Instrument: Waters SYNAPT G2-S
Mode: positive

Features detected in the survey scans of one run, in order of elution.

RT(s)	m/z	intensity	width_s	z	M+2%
284	201.148	6.1e2	4	-	-
284	399.163	4.1e2	4	-	-
287	219.139	4.2e2	9	-	-
288	253.155	2.1e3	5	-	-
288	239.060	1.1e3	5	-	-
288	287.055	8.1e2	7	-	-
288	299.091	4.5e2	5	-	-
288	223.094	4.4e2	7	-	-
288	323.184	4.1e2	3	-	-
289	238.075	9.7e2	9	-	-
289	125.096	9.1e2	11	-	-
289	327.123	8.8e2	5	-	-
289	249.146	8.5e2	5	-	-
289	201.131	6.8e2	12	-	-
289	285.112	5.4e2	9	-	-
289	344.153	4.8e2	19	-	-
290	298.108	6.1e2	6	-	-
292	374.253	7.0e3	6	1	-
292	149.060	1.1e3	5	-	-
292	267.157	7.6e2	8	-	-
294	286.201	8.0e2	7	1	-
294	214.918	4.0e2	36	-	-
295	226.053	1.5e3	5	1	-
295	289.107	6.3e2	6	-	-
295	482.167	4.4e2	6	1	-
296	475.123	8.4e2	6	1	-
296	299.092	5.2e2	5	-	-
297	417.155	3.3e3	5	1	-
297	473.231	1.1e3	4	-	-
297	433.130	5.7e2	3	-	-
299	164.107	8.7e2	5	-	-
299	233.119	5.2e2	8	-	-
299	441.201	4.3e2	5	-	-
300	463.184	9.1e2	5	1	-
300	194.117	4.8e2	8	-	-
301	150.091	5.4e2	5	-	-
302	251.162	2.5e3	6	1	-
302	440.248	6.0e2	5	-	-
302	153.055	5.7e2	5	-	-
302	209.117	5.4e2	8	-	-
302	379.168	4.2e2	6	-	-
302	244.094	4.1e2	5	-	-
303	200.128	6.3e3	5	1	-
303	125.096	9.5e2	6	1	-
303	298.108	7.9e2	4	-	-
303	445.205	6.6e2	5	-	-
303	238.075	6.3e2	5	-	-
303	222.111	6.2e2	5	-	-
303	154.123	5.0e2	4	-	-
303	295.100	4.3e2	3	-	-
306	237.148	9.1e2	6	-	-
306	267.158	8.6e2	7	-	-
306	191.142	4.5e2	8	-	-
307	396.237	2.5e3	5	1	-
307	277.140	4.7e2	6	-	-
308	225.110	2.8e3	6	-	-
308	241.075	1.9e3	8	1	-
308	342.228	1.2e3	4	-	-
308	301.107	9.1e2	8	-	-
308	443.194	6.2e2	6	-	-
309	247.091	5.3e2	8	-	-
309	223.064	4.1e2	5	-	-
311	413.266	4.0e2	18	-	-
312	240.159	2.0e3	5	-	-
312	147.117	5.0e2	6	-	-
315	527.169	6.5e2	9	-	-
315	356.243	6.2e2	4	-	-
316	285.076	5.8e3	4	-	-
316	307.057	8.6e2	5	-	-
316	254.175	5.0e2	4	-	-
318	253.143	6.8e2	17	-	-
318	125.987	4.7e2	39	-	-
320	185.117	6.1e2	4	-	-
321	193.159	2.3e3	6	-	-
321	175.148	1.7e3	4	-	-
321	121.102	1.2e3	6	-	-
321	247.092	9.5e2	6	-	-
321	123.117	7.0e2	25	-	-
321	139.112	4.9e2	9	-	-
321	543.043	4.7e2	11	-	-
321	455.225	4.3e2	4	-	-
321	171.149	4.2e2	38	-	-
321	107.086	4.1e2	4	-	-
321	267.157	4.1e2	6	-	-
322	241.075	2.8e3	6	-	-
322	247.133	1.4e3	6	-	-
322	275.092	1.0e3	6	-	-
323	225.110	3.8e3	5	1	-
323	153.022	8.1e2	5	-	-
323	125.096	6.6e2	12	-	-
325	200.128	3.2e3	4	-	-
325	249.149	5.9e2	9	-	-
326	291.120	2.2e3	6	-	-
326	251.127	1.3e3	8	-	-
326	397.183	1.3e3	4	-	-
326	295.150	5.2e2	7	-	-
327	149.060	3.1e3	4	-	-
327	269.138	9.0e2	5	-	-
327	181.122	8.1e2	5	-	-
327	366.006	4.1e2	14	-	-
